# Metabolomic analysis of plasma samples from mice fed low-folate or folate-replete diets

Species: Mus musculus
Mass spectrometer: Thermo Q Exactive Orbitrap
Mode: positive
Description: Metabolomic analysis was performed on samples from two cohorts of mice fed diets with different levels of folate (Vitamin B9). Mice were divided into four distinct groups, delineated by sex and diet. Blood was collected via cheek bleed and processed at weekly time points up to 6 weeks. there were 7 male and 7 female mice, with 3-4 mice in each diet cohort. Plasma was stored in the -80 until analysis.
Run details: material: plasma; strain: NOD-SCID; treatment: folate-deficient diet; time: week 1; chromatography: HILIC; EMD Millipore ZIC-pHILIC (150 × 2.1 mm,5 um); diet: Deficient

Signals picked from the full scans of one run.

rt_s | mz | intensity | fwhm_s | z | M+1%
435 | 781.628 | 1.2e5 | 11 | - | -
435 | 73.078 | 1.1e5 | 13 | - | -
435 | 964.302 | 1.1e5 | 9 | - | -
435 | 198.113 | 7.8e4 | 11 | - | -
436 | 834.816 | 7.7e5 | 28 | - | -
436 | 118.083 | 5.1e5 | 5 | - | -
436 | 872.706 | 4.1e5 | 32 | - | -
436 | 910.432 | 3.6e5 | 34 | - | -
436 | 76.088 | 1.8e5 | 13 | - | -
436 | 128.071 | 1.2e5 | 19 | - | -
438 | 926.906 | 4.5e5 | 22 | - | -
438 | 985.308 | 3.6e5 | 17 | - | -
438 | 893.719 | 3.5e5 | 37 | - | -
438 | 758.640 | 1.8e5 | 12 | - | -
438 | 192.074 | 1.7e5 | 18 | - | -
438 | 249.127 | 1.5e5 | 12 | - | -
439 | 927.018 | 8.5e5 | 20 | - | -
439 | 244.094 | 9.9e4 | 8 | - | -
440 | 873.707 | 8.9e5 | 19 | - | -
440 | 964.471 | 2.4e5 | 6 | - | -
441 | 306.081 | 9.9e5 | 15 | 1 | 11
441 | 835.017 | 4.5e5 | 15 | - | -
441 | 212.082 | 1.9e5 | 8 | - | -
441 | 98.984 | 1.0e5 | 13 | - | -
442 | 892.717 | 9.7e5 | 11 | - | -
442 | 764.119 | 7.5e5 | 34 | - | -
442 | 764.494 | 4.1e5 | 9 | - | -
442 | 127.050 | 3.2e5 | 12 | - | -
442 | 322.055 | 3.0e5 | 15 | - | -
442 | 304.175 | 1.9e5 | 14 | - | -
442 | 876.553 | 1.8e5 | 15 | - | -
442 | 175.071 | 1.6e5 | 8 | - | -
442 | 876.995 | 1.4e5 | 7 | - | -
442 | 247.129 | 1.3e5 | 9 | - | -
443 | 834.715 | 8.4e5 | 8 | - | -
443 | 927.796 | 5.8e5 | 14 | - | -
443 | 893.576 | 5.3e5 | 34 | - | -
443 | 763.868 | 4.5e5 | 13 | - | -
443 | 197.129 | 3.3e5 | 54 | - | -
443 | 187.108 | 2.7e5 | 22 | - | -
443 | 866.987 | 1.9e5 | 13 | - | -
443 | 758.923 | 1.9e5 | 18 | - | -
443 | 929.571 | 1.1e5 | 9 | - | -
443 | 824.555 | 1.1e5 | 12 | - | -
443 | 304.103 | 1.0e5 | 5 | - | -
445 | 116.066 | 9.3e5 | 7 | - | -
445 | 835.117 | 5.0e5 | 8 | - | -
445 | 783.508 | 2.3e5 | 11 | - | -
445 | 172.153 | 1.5e5 | 8 | - | -
446 | 155.010 | 4.8e5 | 12 | - | -
446 | 855.127 | 3.1e5 | 26 | - | -
446 | 177.087 | 1.7e5 | 13 | - | -
446 | 126.074 | 1.1e5 | 12 | - | -
447 | 116.037 | 9.1e5 | 13 | - | -
447 | 910.933 | 6.9e5 | 33 | - | -
447 | 834.517 | 6.5e5 | 28 | - | -
447 | 116.063 | 2.9e5 | 13 | - | -
447 | 738.256 | 1.8e5 | 9 | - | -
447 | 163.111 | 1.5e5 | 7 | - | -
447 | 879.430 | 1.4e5 | 6 | - | -
447 | 74.096 | 1.3e5 | 14 | - | -
448 | 219.019 | 7.5e5 | 12 | - | -
448 | 910.683 | 7.3e5 | 31 | 1 | 38
448 | 160.035 | 5.0e5 | 11 | - | -
448 | 963.582 | 2.9e5 | 7 | - | -
448 | 784.007 | 2.0e5 | 11 | - | -
449 | 968.027 | 3.5e5 | 17 | - | -
449 | 498.281 | 2.5e5 | 13 | - | -
449 | 893.863 | 2.0e5 | 6 | - | -
449 | 404.148 | 1.2e5 | 15 | - | -
449 | 729.244 | 1.2e5 | 6 | - | -
451 | 327.158 | 9.6e5 | 14 | 1 | 15
451 | 737.253 | 4.5e5 | 12 | - | -
451 | 121.087 | 4.5e5 | 12 | - | -
451 | 221.017 | 3.4e5 | 14 | - | -
451 | 225.033 | 2.7e5 | 13 | - | -
451 | 333.172 | 2.7e5 | 21 | - | -
451 | 985.140 | 2.3e5 | 25 | - | -
451 | 194.048 | 1.8e5 | 13 | - | -
451 | 982.037 | 1.8e5 | 7 | - | -
451 | 965.247 | 1.6e5 | 9 | - | -
451 | 905.592 | 1.5e5 | 15 | - | -
451 | 200.128 | 1.4e5 | 9 | - | -
451 | 149.060 | 1.4e5 | 12 | - | -
451 | 877.106 | 1.4e5 | 8 | - | -
451 | 97.030 | 1.2e5 | 14 | - | -
451 | 166.048 | 1.1e5 | 9 | - | -
452 | 116.104 | 9.6e5 | 9 | - | -
452 | 763.993 | 6.4e5 | 7 | - | -
452 | 241.155 | 5.8e5 | 18 | - | -
452 | 122.089 | 4.4e5 | 12 | - | -
452 | 157.097 | 3.7e5 | 14 | - | -
452 | 217.118 | 3.0e5 | 26 | - | -
452 | 116.056 | 2.7e5 | 8 | - | -
452 | 122.120 | 2.3e5 | 12 | - | -
452 | 143.082 | 1.8e5 | 13 | - | -
453 | 116.103 | 8.0e5 | 6 | - | -
453 | 892.574 | 3.7e5 | 9 | - | -
453 | 961.695 | 1.2e5 | 9 | - | -
453 | 87.062 | 1.1e5 | 6 | - | -
454 | 871.526 | 3.9e5 | 21 | 2 | 170
454 | 969.363 | 3.8e5 | 24 | - | -
454 | 194.102 | 2.9e5 | 17 | - | -
454 | 107.632 | 1.7e5 | 9 | - | -
454 | 960.803 | 1.6e5 | 5 | - | -
455 | 217.155 | 5.4e5 | 14 | - | -
455 | 122.087 | 4.8e5 | 4 | - | -
455 | 781.630 | 2.3e5 | 9 | - | -
455 | 872.427 | 2.2e5 | 7 | - | -
455 | 956.248 | 2.2e5 | 7 | - | -
455 | 123.040 | 2.0e5 | 24 | - | -
455 | 84.081 | 1.6e5 | 9 | - | -
455 | 107.645 | 1.5e5 | 20 | - | -
455 | 853.080 | 1.5e5 | 15 | - | -
457 | 117.091 | 8.4e5 | 360 | - | -
457 | 781.378 | 3.8e5 | 13 | - | -
457 | 211.105 | 3.3e5 | 11 | - | -
457 | 126.091 | 2.8e5 | 17 | - | -
457 | 142.086 | 2.0e5 | 26 | - | -
458 | 764.244 | 6.1e5 | 6 | - | -
458 | 107.608 | 1.8e5 | 17 | - | -
458 | 74.060 | 1.3e5 | 9 | - | -
459 | 90.066 | 2.6e5 | 11 | - | -
459 | 769.408 | 1.9e5 | 8 | - | -
459 | 963.802 | 1.9e5 | 21 | - | -
459 | 872.326 | 1.7e5 | 7 | - | -
459 | 84.620 | 1.5e5 | 6 | - | -
459 | 109.101 | 1.2e5 | 9 | - | -
460 | 783.507 | 4.0e5 | 14 | - | -
460 | 966.693 | 3.5e5 | 8 | - | -
460 | 835.117 | 2.6e5 | 7 | - | -
460 | 87.511 | 2.5e5 | 27 | - | -
460 | 223.108 | 1.7e5 | 12 | - | -
460 | 107.620 | 1.7e5 | 20 | - | -
460 | 800.615 | 1.6e5 | 22 | - | -
461 | 969.251 | 8.2e5 | 17 | - | -
461 | 212.106 | 3.9e5 | 13 | - | -
461 | 182.072 | 3.6e5 | 7 | - | -
461 | 966.806 | 3.5e5 | 13 | - | -
461 | 213.123 | 2.4e5 | 45 | - | -
461 | 807.276 | 2.0e5 | 13 | - | -
461 | 141.066 | 1.9e5 | 19 | - | -
462 | 118.065 | 9.2e5 | 14 | - | -
462 | 871.726 | 8.8e5 | 8 | - | -
462 | 871.625 | 6.4e5 | 9 | - | -
462 | 783.629 | 4.9e5 | 47 | 2 | 53
462 | 137.060 | 4.4e5 | 13 | - | -
462 | 129.092 | 2.4e5 | 12 | - | -
462 | 963.471 | 2.4e5 | 8 | - | -
462 | 107.595 | 1.4e5 | 22 | - | -
464 | 219.134 | 6.7e5 | 11 | - | -
464 | 797.249 | 5.6e5 | 15 | 1 | 61
464 | 173.082 | 5.5e5 | 14 | - | -
464 | 144.096 | 5.5e5 | 14 | - | -
464 | 204.063 | 3.6e5 | 13 | - | -
464 | 289.139 | 2.5e5 | 13 | - | -
464 | 962.361 | 2.3e5 | 20 | - | -
464 | 814.684 | 1.9e5 | 11 | - | -
464 | 194.113 | 1.6e5 | 6 | - | -
464 | 525.375 | 1.6e5 | 13 | - | -
464 | 107.818 | 1.3e5 | 17 | - | -
465 | 121.065 | 4.7e5 | 14 | - | -
465 | 91.054 | 4.6e5 | 13 | - | -
465 | 966.468 | 4.0e5 | 7 | - | -
465 | 969.473 | 3.5e5 | 9 | - | -
465 | 95.049 | 3.5e5 | 14 | - | -
465 | 969.919 | 2.8e5 | 12 | - | -
465 | 764.620 | 2.7e5 | 11 | - | -
465 | 926.904 | 2.0e5 | 12 | - | -
465 | 966.251 | 1.8e5 | 13 | - | -
465 | 155.071 | 1.7e5 | 8 | - | -
466 | 226.045 | 6.2e5 | 19 | - | -
466 | 236.073 | 3.6e5 | 60 | - | -
466 | 183.078 | 2.2e5 | 13 | - | -
466 | 871.422 | 2.1e5 | 14 | - | -
466 | 129.064 | 2.0e5 | 9 | - | -
466 | 838.626 | 1.5e5 | 8 | - | -
467 | 971.031 | 8.6e5 | 27 | - | -
467 | 783.756 | 6.4e5 | 7 | - | -
467 | 212.105 | 4.3e5 | 6 | - | -
467 | 794.117 | 3.3e5 | 15 | - | -
467 | 860.619 | 2.7e5 | 14 | - | -
467 | 107.620 | 1.5e5 | 8 | - | -
468 | 972.142 | 2.8e5 | 20 | - | -
468 | 291.119 | 2.1e5 | 22 | - | -
468 | 212.015 | 2.0e5 | 7 | - | -
468 | 128.071 | 1.8e5 | 14 | - | -
468 | 87.175 | 1.7e5 | 64 | - | -
469 | 871.926 | 5.1e5 | 19 | - | -
469 | 874.930 | 3.9e5 | 9 | - | -
469 | 784.007 | 3.9e5 | 11 | - | -
471 | 764.370 | 5.9e5 | 11 | - | -
471 | 212.085 | 4.5e5 | 45 | - | -
471 | 190.144 | 2.0e5 | 8 | - | -
472 | 743.642 | 3.6e5 | 12 | - | -
472 | 783.381 | 2.9e5 | 32 | - | -
472 | 423.183 | 1.8e5 | 18 | - | -
472 | 107.830 | 1.4e5 | 21 | - | -
473 | 972.255 | 6.2e5 | 6 | - | -
473 | 874.030 | 5.6e5 | 17 | - | -
